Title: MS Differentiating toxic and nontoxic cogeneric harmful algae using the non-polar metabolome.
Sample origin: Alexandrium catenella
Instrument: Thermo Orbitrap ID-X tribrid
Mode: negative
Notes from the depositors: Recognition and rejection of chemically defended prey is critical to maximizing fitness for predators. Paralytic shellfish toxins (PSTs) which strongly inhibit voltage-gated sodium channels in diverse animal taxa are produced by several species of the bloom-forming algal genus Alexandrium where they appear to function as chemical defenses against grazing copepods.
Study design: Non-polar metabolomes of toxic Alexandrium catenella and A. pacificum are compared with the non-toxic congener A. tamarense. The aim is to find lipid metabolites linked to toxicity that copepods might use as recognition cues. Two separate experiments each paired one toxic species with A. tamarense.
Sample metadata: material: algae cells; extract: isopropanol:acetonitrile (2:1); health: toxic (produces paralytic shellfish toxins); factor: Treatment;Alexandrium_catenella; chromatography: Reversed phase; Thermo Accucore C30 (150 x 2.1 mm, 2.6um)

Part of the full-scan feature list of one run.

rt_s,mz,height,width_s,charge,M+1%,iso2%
206,834.595,2.6e6,3,1,50,16
206,818.579,1.5e6,3,1,61,15
206,664.516,1.5e6,3,1,38,13
207,197.808,8.5e5,2,-,-,-
207,893.542,2.9e6,4,1,57,16
209,1403.971,9.3e5,4,-,-,-
209,1531.975,4.5e6,4,1,93,51
210,765.483,2.9e8,5,1,44,11
210,865.514,7.4e7,4,1,52,15
210,1632.006,2.0e6,4,1,99,61
210,833.471,8.8e5,7,-,-,-
210,717.495,8.4e5,8,1,46,10
210,1404.975,6.9e5,4,1,59,-
211,793.511,3.3e6,4,1,46,19
211,743.511,9.7e5,14,-,-,-
211,999.498,6.6e5,3,1,75,28
212,791.499,4.1e6,7,1,42,-
212,646.490,3.4e6,4,1,36,7
212,874.605,1.0e6,3,1,62,15
212,197.808,6.9e5,2,-,-,-
212,794.506,1.4e6,4,1,28,-
212,830.579,7.5e5,4,1,49,13
212,1625.102,7.5e5,3,1,110,60
212,957.580,7.5e5,4,1,58,25
214,805.559,2.1e6,4,1,51,15
214,904.615,5.3e7,4,1,58,19
214,1121.649,5.7e6,4,1,61,22
214,791.543,1.1e6,5,1,45,16
214,1764.235,6.4e5,4,1,119,74
215,637.479,3.2e6,6,1,39,9
216,774.574,1.4e7,4,1,47,12
217,818.579,1.8e6,4,1,54,16
218,881.519,1.2e7,5,1,53,14
218,769.511,4.7e6,4,1,48,12
218,865.580,2.1e6,4,1,48,15
219,796.558,1.7e7,4,1,47,12
219,800.589,1.6e6,4,1,48,15
219,864.546,8.4e5,4,1,52,13
220,1017.577,1.0e6,4,1,65,20
220,1259.702,7.0e5,6,1,72,36
220,491.342,7.9e6,4,1,24,11
220,983.503,1.8e6,5,1,76,21
220,537.348,9.7e5,4,-,-,-
220,919.558,7.5e5,3,1,52,14
220,833.554,6.6e5,4,1,45,-
220,492.342,6.5e5,4,1,30,28
221,709.501,1.0e6,4,1,39,12
221,794.579,1.4e6,4,1,45,-
221,867.530,1.3e6,4,1,57,-
221,931.523,1.1e6,4,1,66,17
221,983.595,1.1e6,4,1,54,18
222,703.458,1.7e6,4,1,50,10
222,747.465,3.0e6,4,1,47,11
222,746.469,7.0e5,3,-,-,-
223,819.574,1.5e6,4,1,57,15
223,158.975,1.1e6,7,1,4,-
223,817.436,9.3e5,4,1,55,13
223,1171.664,2.0e6,4,1,71,26
223,1013.514,8.7e5,3,1,71,19
224,967.508,1.3e6,3,1,66,21
224,805.559,6.7e5,6,1,59,16
225,793.511,1.6e6,4,1,53,13
225,819.527,3.3e6,5,1,51,15
225,744.491,2.9e6,4,1,41,10
225,791.499,2.0e6,5,-,-,-
226,687.472,1.3e6,3,1,40,29
226,651.495,1.7e7,4,1,40,8
226,959.595,1.6e7,4,1,54,16
226,680.511,1.2e6,4,1,47,12
226,765.488,8.2e5,3,-,-,-
226,1027.583,6.4e5,3,1,54,17
228,807.575,1.1e6,7,1,51,13
230,844.595,1.6e8,6,1,55,17
230,834.567,1.0e6,7,1,56,31
231,1644.193,8.0e6,5,1,109,64
231,848.606,8.0e5,7,-,-,-
231,720.490,7.5e5,5,1,30,-
232,719.487,1.9e6,5,1,12,12
232,846.529,9.1e5,4,1,66,16
232,744.563,1.4e6,6,1,54,13
233,745.503,4.1e6,5,1,46,11
233,912.582,8.8e5,9,1,60,16
234,870.610,2.1e6,4,1,54,17
234,983.503,6.7e5,4,1,61,16
235,972.627,1.8e6,4,1,56,18
235,585.328,9.3e5,5,1,21,17
235,772.558,6.8e5,4,1,41,-
236,743.487,1.4e7,4,1,45,9
236,550.449,1.8e6,4,1,35,7
236,762.529,1.5e6,6,1,41,10
237,1009.611,4.5e6,4,1,60,21
237,697.501,2.3e6,5,1,43,8
238,815.532,2.6e7,4,1,53,15
238,771.527,7.9e5,4,1,44,-
238,883.519,6.4e5,5,1,64,17
238,850.560,1.0e6,4,1,55,17
239,796.558,2.7e6,4,1,42,12
239,967.508,1.7e6,5,1,75,20
239,876.576,1.2e6,4,1,52,17
240,821.542,7.3e6,4,1,47,12
